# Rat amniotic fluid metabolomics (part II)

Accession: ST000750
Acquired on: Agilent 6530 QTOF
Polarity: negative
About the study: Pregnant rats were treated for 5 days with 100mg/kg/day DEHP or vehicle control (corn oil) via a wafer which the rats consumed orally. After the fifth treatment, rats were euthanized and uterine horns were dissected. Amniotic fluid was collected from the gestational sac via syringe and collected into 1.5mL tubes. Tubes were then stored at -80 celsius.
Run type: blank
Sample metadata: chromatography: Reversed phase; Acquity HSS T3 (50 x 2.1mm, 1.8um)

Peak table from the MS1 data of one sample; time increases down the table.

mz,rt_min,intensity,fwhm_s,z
911.648,26.10,6.7e3,7,1
724.519,26.10,3.4e3,5,1
929.606,26.10,2.8e3,7,1
979.636,26.10,2.4e3,7,1
173.926,26.11,4.7e3,7,-
173.956,26.11,2.7e3,7,-
901.617,26.11,1.8e3,9,1
973.618,26.12,2.8e3,7,1
834.638,26.12,2.7e3,7,-
203.885,26.18,1.4e3,12,-
205.839,26.19,2.5e3,7,-
197.808,26.19,1.7e3,6,-
195.812,26.19,1.6e3,7,-
160.842,26.19,1.5e3,24,-
802.569,26.19,1.8e3,7,1
191.861,26.20,2.0e3,10,-
193.857,26.20,1.8e3,10,-
869.672,26.21,1.6e3,7,-
130.878,26.21,1.5e3,21,-
205.841,26.22,2.9e3,10,-
230.872,26.22,2.5e3,10,-
162.839,26.22,2.0e3,20,-
200.859,26.23,2.8e3,10,-
188.903,26.23,1.6e3,25,-
201.887,26.24,2.1e3,15,-
197.811,26.24,1.8e3,3,-
284.878,26.24,2.3e3,9,-
207.836,26.25,3.3e3,9,-
289.918,26.26,1.5e3,40,-
940.619,26.27,1.6e3,7,1
728.346,26.27,1.5e3,5,1
603.475,26.29,6.4e3,5,1
818.629,26.31,1.4e3,8,1
899.647,26.33,8.4e3,8,1
961.617,26.33,3.9e3,8,1
917.608,26.33,3.5e3,6,1
821.631,26.34,6.6e3,8,1
967.635,26.34,3.1e3,8,1
868.644,26.34,1.7e3,6,1
889.618,26.34,2.3e3,8,1
778.574,26.36,2.8e3,6,1
664.589,26.37,7.2e3,8,1
138.896,26.37,1.8e3,25,-
679.508,26.41,2.0e3,8,-
173.956,26.42,3.4e3,16,-
850.649,26.44,2.2e3,8,-
231.930,26.44,1.5e3,13,-
173.926,26.45,6.8e3,15,-
943.622,26.45,6.5e3,8,1
218.955,26.45,1.6e3,36,-
977.604,26.45,1.6e3,10,-
987.633,26.46,6.4e3,8,1
993.650,26.46,4.1e3,10,1
915.635,26.46,3.4e3,9,1
983.621,26.46,1.6e3,10,1
622.578,26.46,1.6e3,5,1
612.550,26.47,1.8e3,6,1
842.671,26.47,1.8e3,5,-
428.188,26.47,1.6e3,17,1
994.649,26.49,2.2e3,11,-
690.605,26.49,1.1e4,5,1
929.617,26.49,1.5e3,7,-
639.520,26.55,6.5e3,7,1
339.200,26.56,4.1e3,15,1
754.360,26.57,3.0e3,8,1
149.917,26.57,1.5e3,7,-
166.923,26.58,1.5e3,84,-
750.406,26.59,1.5e3,7,1
200.859,26.60,2.0e3,9,-
284.876,26.60,1.5e3,11,-
230.873,26.61,2.5e3,10,1
284.880,26.61,1.7e3,7,-
193.856,26.62,1.5e3,8,-
868.644,26.65,3.3e3,7,1
138.895,26.66,1.7e3,16,-
227.201,26.66,1.7e3,48,-
173.926,26.68,5.1e3,11,-
860.661,26.68,2.1e3,10,-
115.954,26.69,2.2e3,40,-
796.577,26.69,1.5e3,6,-
847.648,26.71,7.1e3,8,1
943.622,26.71,3.9e3,8,1
642.559,26.71,2.6e3,6,1
915.636,26.71,2.4e3,9,-
738.534,26.71,2.3e3,7,1
925.662,26.72,9.2e3,8,1
987.633,26.72,4.3e3,8,1
993.650,26.72,3.0e3,8,1
132.870,26.72,2.0e3,57,-
428.187,26.72,1.7e3,12,1
173.956,26.74,3.0e3,11,-
160.842,26.74,1.6e3,18,-
845.674,26.76,2.5e3,9,-
201.887,26.78,1.8e3,16,-
128.881,26.78,1.4e3,48,-
248.963,26.79,1.4e3,66,-
764.551,26.81,1.8e3,7,1
289.918,26.81,1.5e3,24,-
894.661,26.83,3.5e3,9,1
780.376,26.84,2.9e3,10,-
782.372,26.86,2.9e3,10,1
665.537,26.87,7.0e3,7,1
102.937,26.87,5.2e3,197,-
115.921,26.88,3.4e3,120,-
199.851,26.88,1.5e3,11,-
135.898,26.88,1.5e3,74,-
871.690,26.89,3.7e3,8,1
465.305,26.89,3.2e3,36,1
173.956,26.89,1.6e3,3,-
138.893,26.93,1.5e3,4,-
284.878,26.94,2.1e3,11,-
201.885,26.96,1.6e3,14,-
835.649,26.99,2.1e3,10,1
913.665,26.99,3.2e3,9,1
138.897,26.99,1.6e3,14,-
975.635,26.99,1.5e3,9,-
845.676,27.00,1.0e4,9,1
859.690,27.01,2.2e3,8,1
668.576,27.03,5.3e3,6,1
678.605,27.03,2.1e3,6,1
764.550,27.04,7.7e3,6,1
304.913,27.05,1.8e3,37,-
132.869,27.07,2.0e3,14,-
138.893,27.07,1.5e3,4,-
114.934,27.09,1.7e3,107,-
260.904,27.09,1.6e3,6,-
284.877,27.12,2.8e3,7,-
195.812,27.15,1.6e3,22,-
132.872,27.16,1.8e3,8,-
846.669,27.17,2.1e3,4,-
942.638,27.17,1.8e3,7,-
197.809,27.19,1.8e3,35,-
138.896,27.19,1.4e3,12,-
920.677,27.22,3.4e3,9,1
304.911,27.29,1.7e3,5,-
260.903,27.30,1.8e3,67,-
656.579,27.31,2.3e3,5,1
656.574,27.32,2.5e3,8,1
752.552,27.33,5.3e3,7,1
599.320,27.39,3.1e3,40,-
201.886,27.39,2.6e3,31,-
197.809,27.45,1.7e3,15,-
203.885,27.47,1.7e3,90,-
682.591,27.52,5.9e3,7,1
692.620,27.52,3.1e3,7,1
132.869,27.57,2.2e3,26,-
201.884,27.59,2.5e3,12,-
231.870,27.60,1.5e3,34,-
284.879,27.62,4.1e3,46,-
259.871,27.62,1.8e3,39,-
232.913,27.64,1.5e3,39,-
260.901,27.64,1.6e3,10,-
201.883,27.65,2.5e3,4,-
209.835,27.69,1.4e3,19,-
248.963,27.70,1.5e3,61,-
114.934,27.74,1.5e3,54,-
927.679,27.74,3.3e3,9,1
989.649,27.75,1.9e3,8,1
138.894,27.76,1.7e3,25,-
860.695,27.77,6.5e3,9,1
849.664,27.77,2.6e3,10,1
995.666,27.78,1.5e3,9,-
197.809,27.84,1.8e3,33,-
692.621,27.85,4.6e3,7,1
682.592,27.87,1.1e4,7,1
227.201,27.87,1.6e3,78,-
207.922,27.89,1.5e3,34,-
260.902,27.93,1.5e3,28,-
259.872,28.01,1.6e3,117,-
417.241,28.04,1.4e3,39,-
792.583,28.08,2.4e3,8,1
657.524,28.14,2.9e3,9,1
658.524,28.14,1.6e3,5,-
232.913,28.15,1.4e3,32,-
780.581,28.16,1.5e3,7,-
670.590,28.18,2.1e3,10,1
670.596,28.19,1.9e3,7,-
766.563,28.19,3.5e3,5,1
766.567,28.21,3.1e3,10,1
896.673,28.24,1.5e3,5,1
896.681,28.26,1.5e3,11,1
249.844,28.29,1.8e3,52,-
287.835,28.32,1.6e3,73,-
201.886,28.34,3.1e3,130,-
195.812,28.37,1.6e3,58,-
165.895,28.39,2.2e3,82,-
209.834,28.41,1.7e3,75,-
922.689,28.42,3.7e3,13,1
232.913,28.46,1.5e3,6,-
201.885,28.50,2.4e3,5,-
260.901,28.52,1.4e3,11,-
260.902,28.63,1.4e3,12,-
248.963,28.88,1.4e3,45,-
260.902,28.94,1.5e3,8,-
201.884,28.95,2.3e3,5,-
102.936,28.98,3.9e3,5,-
249.844,29.00,1.8e3,18,-
249.844,29.09,1.7e3,37,-
287.835,29.10,1.4e3,7,-
284.879,29.13,3.6e3,54,-
